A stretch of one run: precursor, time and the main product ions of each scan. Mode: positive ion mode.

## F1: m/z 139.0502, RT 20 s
121.033/100.0%
93.040/61.0%
66.032/14.0%
95.056/11.8%

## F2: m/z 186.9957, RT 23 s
104.993/100.0%
112.896/64.7%
186.995/29.1%

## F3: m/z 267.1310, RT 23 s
267.129/100.0%
250.107/24.9%
114.896/14.1%
168.946/14.1%
166.951/13.4%
112.894/9.9%
250.137/6.2%
209.010/5.7%
206.956/5.7%
206.983/5.7%
168.979/5.1%
132.074/3.4%
116.889/3.2%
193.039/2.7%

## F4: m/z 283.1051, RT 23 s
283.106/100.0%
114.964/30.2%
265.154/12.1%
222.992/11.1%
227.084/8.4%
112.900/4.9%
171.028/4.9%
247.079/4.4%
114.894/4.0%
201.077/4.0%
118.888/3.6%
149.086/3.4%

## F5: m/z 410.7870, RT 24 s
312.843/100.0%
114.894/65.9%
112.896/63.8%
270.832/24.6%
212.870/22.4%
310.845/21.1%
214.866/19.7%
268.831/19.6%
138.938/15.0%
116.891/14.5%
292.873/14.1%
262.757/13.7%
136.941/13.6%
355.016/11.0%

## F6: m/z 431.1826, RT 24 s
234.917/100.0%
136.940/88.7%
332.893/76.0%
431.176/44.2%

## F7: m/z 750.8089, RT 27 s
292.876/100.0%
570.835/86.2%
750.818/75.5%
652.823/73.6%
472.856/62.9%
554.848/60.3%
316.916/38.2%
554.866/32.3%
488.827/24.3%
276.900/24.0%
300.954/23.8%
136.940/22.0%
429.151/17.1%
512.870/15.5%

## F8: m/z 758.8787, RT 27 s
758.879/100.0%
578.902/78.6%
316.919/65.0%
480.924/53.6%
562.918/37.2%
660.909/36.5%
300.948/32.7%
398.921/30.9%
234.917/27.6%
218.944/26.9%
136.939/21.8%
594.882/13.1%
496.900/12.5%
308.852/10.2%

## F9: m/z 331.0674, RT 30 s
271.103/100.0%
104.993/76.7%
278.220/69.3%
296.232/53.9%
313.248/22.2%
171.108/15.4%
172.107/10.2%
152.114/10.2%
149.026/10.1%
155.106/9.7%
295.225/8.4%
180.142/8.2%
285.197/7.2%
133.100/7.0%

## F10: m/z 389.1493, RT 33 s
389.150/100.0%
105.069/43.0%
106.074/22.3%
354.229/14.2%
336.210/12.1%
121.065/11.5%
122.068/6.3%
372.310/5.9%
372.352/3.6%
372.205/3.6%
371.176/3.6%
371.231/3.6%
107.075/3.6%
168.091/3.3%

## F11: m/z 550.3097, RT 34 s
550.313/100.0%
437.195/24.6%
184.074/14.6%
532.305/5.2%
104.111/2.8%
491.213/2.8%
490.128/2.8%
136.086/2.2%
328.097/1.7%
166.079/1.2%

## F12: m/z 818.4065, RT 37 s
415.210/100.0%
432.238/52.0%
387.179/24.2%
818.409/22.1%
404.206/12.2%
119.086/10.4%
281.137/5.5%

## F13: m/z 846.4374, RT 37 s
415.210/100.0%
432.237/42.3%
846.437/15.9%
119.086/13.3%
281.138/9.8%
135.081/4.5%

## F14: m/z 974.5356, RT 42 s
560.332/100.0%
542.321/88.1%
974.529/20.6%

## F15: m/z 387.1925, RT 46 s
331.130/100.0%
387.192/87.7%
370.184/32.4%
175.015/30.4%
314.121/23.0%
275.067/8.9%
313.120/7.5%
231.078/6.5%

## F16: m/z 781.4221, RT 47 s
437.192/100.0%
781.416/14.2%
367.225/13.2%
453.166/6.1%

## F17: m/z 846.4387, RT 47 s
415.210/100.0%
432.236/26.4%
846.437/10.3%
119.086/9.8%
281.138/7.4%

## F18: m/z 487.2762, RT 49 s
487.274/100.0%
470.231/25.7%
349.187/22.1%
367.205/12.6%
59.063/6.0%
73.078/5.1%
59.068/3.0%
427.229/2.7%
367.221/2.5%

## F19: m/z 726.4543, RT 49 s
415.209/100.0%
432.235/23.5%
295.226/16.7%
119.085/15.6%
726.446/12.6%
281.141/11.7%
708.420/10.0%
277.213/8.4%
437.193/7.4%
387.191/6.7%
312.245/5.0%

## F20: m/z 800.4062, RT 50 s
415.210/100.0%
369.182/71.2%
386.207/36.8%
432.236/30.4%
800.407/27.8%
313.119/16.4%
119.086/10.5%
454.170/7.7%
281.140/7.3%
453.163/6.0%

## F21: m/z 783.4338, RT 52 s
437.193/100.0%
369.237/21.0%
783.429/16.2%
453.162/9.9%
415.223/7.4%
438.196/7.0%
439.200/4.0%

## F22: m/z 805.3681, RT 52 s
437.191/100.0%
805.367/23.3%
391.168/11.5%

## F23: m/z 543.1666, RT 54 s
543.166/100.0%
487.101/57.8%
526.179/17.4%
470.118/12.6%
469.115/3.3%
414.053/2.7%
184.072/2.3%

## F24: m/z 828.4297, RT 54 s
397.200/100.0%
414.225/95.6%
415.209/32.6%
119.085/18.3%
828.429/18.1%
263.127/16.7%
432.238/14.6%

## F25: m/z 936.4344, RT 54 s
415.209/100.0%
449.145/53.3%
936.432/47.4%
432.235/24.6%
522.237/23.1%
505.206/9.3%
119.086/7.8%
281.138/7.6%
393.081/5.1%
919.402/4.8%
397.204/4.7%

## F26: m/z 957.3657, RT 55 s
453.166/100.0%
957.369/22.0%
543.168/12.8%
487.107/5.2%

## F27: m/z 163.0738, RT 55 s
105.035/100.0%
77.041/65.4%
51.028/9.3%
102.975/5.3%
115.060/5.1%

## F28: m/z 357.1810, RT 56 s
357.182/100.0%
59.064/7.2%
133.058/3.9%
149.026/3.5%
295.968/3.3%
340.194/2.7%
171.119/2.5%
189.128/2.3%
215.177/2.1%
98.976/1.9%
339.196/1.8%
136.937/1.7%
217.147/1.4%
145.097/1.2%

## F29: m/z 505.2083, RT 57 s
393.085/100.0%
449.148/88.7%
337.021/44.7%
505.213/19.3%

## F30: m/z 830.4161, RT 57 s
415.212/100.0%
399.193/64.2%
432.236/41.0%
416.218/40.9%
830.420/30.3%
119.085/12.3%
397.201/8.1%
343.129/7.8%
417.222/6.7%
281.135/6.0%
398.201/5.8%
414.232/5.1%
326.250/4.5%

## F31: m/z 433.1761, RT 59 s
416.216/100.0%
119.086/37.3%
120.089/20.5%
282.139/15.9%
135.081/13.7%
133.065/11.6%
281.140/9.9%
136.084/8.8%
433.174/7.8%
134.068/5.0%

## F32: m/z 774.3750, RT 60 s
415.210/100.0%
432.233/43.3%
343.150/15.6%
119.085/13.9%
360.182/12.7%
454.177/11.6%
163.074/8.8%
453.174/8.4%
449.150/8.2%
360.234/8.0%
774.379/7.0%
454.158/6.4%
281.137/5.1%
406.172/5.0%

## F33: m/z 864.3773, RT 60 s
449.148/100.0%
468.304/89.7%
343.155/34.5%
522.235/29.5%
360.180/27.7%
163.075/27.0%
864.378/27.0%
505.218/17.2%
496.206/12.9%
393.079/10.3%
495.209/7.1%
522.262/6.4%
505.199/5.7%
415.208/5.6%

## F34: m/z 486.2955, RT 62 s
486.293/100.0%
88.113/33.0%
469.260/8.8%
119.085/5.7%
283.171/3.2%
173.131/2.8%
102.134/1.4%

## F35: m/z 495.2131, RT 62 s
495.214/100.0%
184.073/36.2%
185.076/10.1%
435.169/2.8%
435.146/2.7%
125.002/2.5%
477.303/2.4%

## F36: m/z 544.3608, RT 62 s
88.113/100.0%
184.072/42.8%
488.112/27.0%
527.187/25.0%
185.077/20.6%
526.320/15.7%
471.118/14.0%
104.107/9.9%
186.080/8.5%
527.394/8.5%
527.229/6.9%
487.100/6.2%
124.997/4.3%
526.283/4.0%

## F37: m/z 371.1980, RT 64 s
59.063/100.0%
371.200/80.6%
315.138/41.2%
175.014/20.0%
185.134/12.3%
157.100/11.5%
259.072/8.5%
268.261/7.6%
203.143/6.6%
280.102/6.2%
268.270/5.9%
353.276/5.8%
311.134/5.5%
175.032/5.3%

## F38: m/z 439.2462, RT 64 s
119.086/100.0%
214.954/35.5%
133.067/33.8%
256.963/31.4%
261.108/28.3%
240.153/23.8%
422.350/21.0%
232.964/20.8%
239.156/15.8%
111.042/13.5%
129.057/9.7%
339.202/9.4%
305.169/8.9%
261.126/8.3%

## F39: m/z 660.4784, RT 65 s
660.486/100.0%
643.461/11.2%
619.142/10.4%
274.273/8.4%
503.302/5.3%
292.227/4.6%
177.110/3.3%
643.393/3.0%
184.073/2.6%
643.302/2.0%
415.217/1.6%
89.064/1.5%
131.078/1.5%
642.442/1.5%

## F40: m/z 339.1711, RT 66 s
283.110/100.0%
227.047/70.3%
339.172/69.4%
158.997/52.3%
98.976/35.2%
219.019/32.6%
129.069/20.3%
237.026/14.3%
304.233/14.0%
256.960/13.2%
278.952/12.7%
185.132/12.1%
219.053/11.2%
322.248/9.1%

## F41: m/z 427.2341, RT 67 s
427.233/100.0%
59.063/29.8%
329.111/13.0%
119.085/6.0%
88.114/5.5%
409.288/2.6%
385.167/2.5%
89.119/2.4%
135.075/1.5%

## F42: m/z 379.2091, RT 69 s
214.954/100.0%
256.965/54.0%
258.964/52.2%
232.963/40.8%
149.024/28.1%
100.112/20.7%
187.108/16.5%
326.218/15.6%
133.064/14.9%
133.103/12.0%
379.213/10.1%
318.998/9.3%
275.018/8.6%
275.005/8.6%

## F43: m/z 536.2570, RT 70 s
519.230/100.0%
449.150/94.2%
536.255/60.2%
393.085/55.8%
337.023/20.1%
105.069/13.3%
399.181/12.3%
184.072/11.0%
466.180/7.8%
519.174/7.1%
281.045/6.1%
279.123/5.6%

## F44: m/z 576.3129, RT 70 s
576.311/100.0%
559.377/37.0%
184.075/12.1%
517.275/9.0%
516.309/8.6%
266.064/7.8%
460.256/7.7%
104.109/7.4%
517.238/4.3%
279.158/4.2%
559.333/4.0%
558.280/3.0%
89.059/3.0%
281.020/2.8%

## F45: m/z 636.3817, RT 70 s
636.383/100.0%
184.073/21.8%
532.264/10.8%
606.288/4.4%
494.333/2.5%
532.284/2.3%
313.113/1.7%
274.274/1.4%
576.297/1.4%
341.237/1.1%

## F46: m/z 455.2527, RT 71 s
59.063/100.0%
455.249/94.0%
184.073/4.2%

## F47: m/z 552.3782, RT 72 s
494.321/100.0%
184.073/15.6%
274.275/12.9%

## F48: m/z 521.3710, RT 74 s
184.073/100.0%
185.076/28.0%
503.329/17.4%
104.109/5.3%
125.000/4.7%

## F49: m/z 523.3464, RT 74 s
523.347/100.0%
184.073/17.8%
186.078/13.6%
185.075/13.6%
450.153/6.8%
187.079/3.5%
394.091/3.1%
505.319/2.7%
104.106/1.8%
338.032/1.8%
393.081/1.8%
337.020/1.4%
521.664/1.4%
449.146/1.3%

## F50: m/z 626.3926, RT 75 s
568.335/100.0%
184.072/11.6%
550.324/4.8%
104.108/4.4%

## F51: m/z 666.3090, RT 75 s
666.305/100.0%
606.283/36.9%
367.193/14.0%
550.256/13.2%
520.337/6.9%
503.185/4.4%
547.204/3.8%
184.073/3.5%
566.318/1.7%
547.237/1.6%

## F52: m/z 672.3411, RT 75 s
655.308/100.0%
599.253/21.2%
543.185/10.9%

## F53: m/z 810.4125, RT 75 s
397.198/100.0%
793.493/23.7%
544.338/17.9%
104.107/14.5%
792.463/14.4%
566.323/14.2%
793.535/13.2%
582.289/12.3%
538.300/9.9%
750.265/9.3%
133.083/8.8%
748.285/7.0%
606.285/6.3%
542.315/5.9%

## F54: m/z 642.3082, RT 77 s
642.303/100.0%
582.284/32.9%
343.193/10.9%
526.256/9.5%
479.189/5.9%
104.109/4.4%
523.210/3.6%
463.198/1.8%

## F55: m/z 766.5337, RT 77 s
766.527/100.0%
749.496/11.4%
291.237/3.7%
749.520/3.7%
184.073/2.9%
748.419/1.9%
746.092/1.9%
177.112/1.4%
131.071/1.3%
335.259/1.3%
566.327/1.2%
89.063/1.1%
133.082/1.0%

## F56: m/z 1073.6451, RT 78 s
1073.646/100.0%
544.341/16.7%
1015.639/15.2%
545.339/13.0%
568.336/12.6%
542.331/11.1%
520.351/8.5%
1061.627/5.2%
520.311/4.8%
104.110/3.2%

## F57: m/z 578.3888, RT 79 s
520.337/100.0%
184.073/12.2%
578.390/10.2%
502.326/5.5%
451.161/5.1%
561.274/4.2%

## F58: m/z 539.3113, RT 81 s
539.311/100.0%
502.331/14.4%
455.185/9.3%
104.108/8.7%
319.194/5.3%
509.780/4.5%
502.258/3.5%
337.271/3.4%
520.338/2.1%
499.222/2.1%
240.097/1.8%
473.194/1.7%
443.183/1.6%
184.072/1.4%

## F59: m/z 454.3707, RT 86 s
454.374/100.0%
283.176/46.8%
437.343/32.1%
133.086/9.5%
89.060/7.4%
177.111/5.8%
149.021/5.4%
283.204/2.9%
393.238/2.8%
383.338/2.7%
442.658/2.2%
437.381/2.2%

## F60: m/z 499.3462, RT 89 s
499.345/100.0%
184.073/31.5%
186.078/24.0%
185.076/17.0%
481.339/5.5%
187.082/4.4%
496.334/3.9%
125.000/2.2%
443.266/1.6%
86.100/1.3%

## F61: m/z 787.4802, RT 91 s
787.477/100.0%
496.334/6.0%
184.072/5.3%
770.442/3.3%
534.283/2.9%
515.310/2.6%
534.298/1.9%
673.395/1.8%
482.736/1.8%
769.459/1.7%
769.436/1.6%
104.110/1.5%
449.219/1.5%
756.006/1.4%

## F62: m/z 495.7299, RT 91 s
184.073/100.0%
478.326/20.0%
104.108/8.6%
125.000/5.3%

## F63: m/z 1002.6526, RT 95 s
1002.653/100.0%
991.667/25.9%
496.336/9.5%
518.318/4.6%
999.440/1.3%
510.354/1.0%

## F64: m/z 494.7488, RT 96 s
184.074/100.0%
476.317/36.0%
104.108/20.9%
477.319/6.0%
423.363/5.7%
166.062/5.3%

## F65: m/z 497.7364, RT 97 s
184.073/100.0%
479.331/82.0%
185.076/55.2%
104.108/31.1%
314.277/14.9%
125.000/14.4%
105.111/13.8%
495.751/9.3%
86.098/8.0%
420.258/6.3%
258.110/5.1%
166.063/4.5%
313.273/4.4%

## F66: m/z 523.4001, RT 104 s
184.074/100.0%
505.347/76.6%
185.076/45.0%
104.109/29.7%
125.001/9.4%
105.111/9.3%
521.681/9.0%
340.293/8.8%
86.098/5.8%
446.274/4.3%

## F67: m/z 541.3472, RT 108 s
504.341/100.0%
104.107/57.7%
511.790/36.4%
457.201/31.3%
339.288/22.0%
321.210/19.9%
445.200/17.4%
504.269/16.4%
475.215/11.9%
501.224/11.2%
184.073/11.0%
539.589/10.7%
240.099/9.6%
162.946/8.3%

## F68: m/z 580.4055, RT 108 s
522.353/100.0%
184.073/12.3%
580.405/12.0%
504.340/6.7%

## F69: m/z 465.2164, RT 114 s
235.147/100.0%
331.143/62.2%
220.123/32.3%
237.163/28.8%
465.217/21.3%
281.107/13.0%
313.135/12.4%
119.085/11.3%
223.144/10.6%
197.070/10.0%
225.069/9.6%
299.120/8.3%
345.208/5.5%
209.139/5.1%

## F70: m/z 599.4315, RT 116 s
319.193/100.0%
599.431/66.0%
337.205/28.6%

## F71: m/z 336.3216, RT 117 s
151.097/100.0%
319.288/56.8%
336.324/55.5%
89.060/26.2%
133.087/11.6%
301.288/8.5%

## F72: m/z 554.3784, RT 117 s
554.379/100.0%
495.304/27.1%
496.339/21.3%
104.107/5.1%
184.072/4.5%
371.100/3.3%
365.305/3.3%
451.280/2.8%
355.064/2.2%
477.287/2.0%
457.138/1.8%
315.286/1.5%
161.019/1.4%
478.328/1.3%

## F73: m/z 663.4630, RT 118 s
663.460/100.0%
184.072/18.7%
480.341/4.1%
185.078/2.9%
603.309/2.4%
548.361/2.3%
604.335/2.0%
544.279/2.0%
604.307/1.6%
620.401/1.5%
562.355/1.4%
603.428/1.1%
124.998/1.1%
523.337/0.8%

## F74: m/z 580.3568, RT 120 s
580.356/100.0%
184.073/32.5%
522.350/14.2%

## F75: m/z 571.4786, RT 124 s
372.231/100.0%
371.227/80.8%
554.434/32.6%
133.086/32.4%
512.280/26.6%
177.112/18.9%
89.061/18.5%
455.135/17.0%
511.197/10.3%
134.089/8.4%
178.115/7.2%
221.138/4.5%
328.204/4.4%
327.200/4.1%

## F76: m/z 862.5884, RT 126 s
532.334/100.0%
374.303/28.6%
844.532/22.8%
184.073/13.3%
473.265/8.1%
826.511/6.9%
531.363/6.1%
558.349/5.8%
845.325/5.7%
826.543/5.4%
530.352/4.0%

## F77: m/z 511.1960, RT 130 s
511.196/100.0%
455.132/81.7%
184.074/25.6%
493.344/12.0%
473.144/8.8%
185.076/6.8%
104.108/6.3%

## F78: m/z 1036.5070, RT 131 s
531.272/100.0%
548.299/48.8%
1036.499/24.6%
397.200/5.6%
119.086/4.1%

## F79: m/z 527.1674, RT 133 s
184.073/100.0%
186.077/71.9%
185.077/58.4%
527.172/52.0%
510.189/42.4%
509.369/15.0%
471.107/11.9%
187.082/11.3%
524.373/5.5%
124.999/4.6%

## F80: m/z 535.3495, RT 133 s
535.353/100.0%
524.369/25.0%
355.218/24.3%
295.191/16.9%
506.355/15.1%
279.229/14.7%
341.305/12.7%
415.238/12.4%
313.204/10.5%
487.277/9.5%
490.308/9.4%
184.074/7.7%
104.106/6.5%
434.163/6.2%

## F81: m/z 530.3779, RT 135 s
530.377/100.0%
471.304/32.6%
341.304/15.4%
347.311/5.6%
274.276/1.5%

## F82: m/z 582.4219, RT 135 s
524.369/100.0%
184.074/39.9%
582.423/11.9%

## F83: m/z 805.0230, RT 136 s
805.022/100.0%
543.341/12.4%
548.356/3.6%
547.354/2.2%
686.307/2.1%
104.108/1.6%
341.304/1.5%
240.101/1.2%
513.809/1.2%
546.348/1.2%
506.363/1.0%
543.848/0.9%
562.323/0.9%
184.074/0.7%

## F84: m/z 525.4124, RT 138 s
184.073/100.0%
507.362/53.2%
185.076/48.1%
104.108/18.1%
125.000/8.2%
523.691/7.0%
342.308/6.6%
105.111/5.6%
86.098/5.0%

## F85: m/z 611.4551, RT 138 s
524.369/100.0%
184.073/16.5%
506.357/5.5%
295.196/4.2%

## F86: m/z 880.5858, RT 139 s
820.560/100.0%
531.271/38.9%
862.545/38.2%
524.371/28.5%
844.542/20.4%
624.342/17.0%
184.074/17.0%
548.297/13.2%
547.353/12.8%
818.547/8.3%
546.342/8.0%
548.365/7.6%
819.563/6.7%
525.377/6.1%

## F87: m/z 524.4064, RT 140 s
506.356/100.0%
184.073/67.4%
341.304/22.6%
104.108/19.7%
522.693/15.0%
258.109/11.8%
125.000/10.8%
447.285/10.4%
86.098/6.3%
166.063/5.8%
184.962/5.7%

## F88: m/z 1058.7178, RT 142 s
1058.718/100.0%
1047.730/44.6%
524.368/9.5%
546.352/5.5%
1048.729/4.7%

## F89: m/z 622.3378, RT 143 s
622.336/100.0%
562.315/11.0%
184.073/8.7%
506.288/7.1%
104.108/3.8%
459.214/3.3%
447.217/3.1%
503.244/2.8%
477.225/1.4%
162.947/1.3%
510.765/1.1%
620.346/0.8%
524.370/0.7%
580.327/0.6%

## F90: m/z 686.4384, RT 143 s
686.433/100.0%
184.072/18.5%
626.331/11.3%
544.852/4.0%
104.111/1.2%
668.427/1.1%
510.280/1.0%
684.263/0.8%

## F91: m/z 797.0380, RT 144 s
546.350/100.0%
797.032/89.5%
524.368/83.4%
487.274/18.5%
506.357/8.4%
184.073/7.1%
104.107/6.1%

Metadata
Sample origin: Rattus norvegicus
Run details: time: 52 weeks of diet; material: plasma; treatment: ad libitum feeding; method: reversed phase LC-QTOF; genotype: low capacity runner; feeding state: Fast
Title: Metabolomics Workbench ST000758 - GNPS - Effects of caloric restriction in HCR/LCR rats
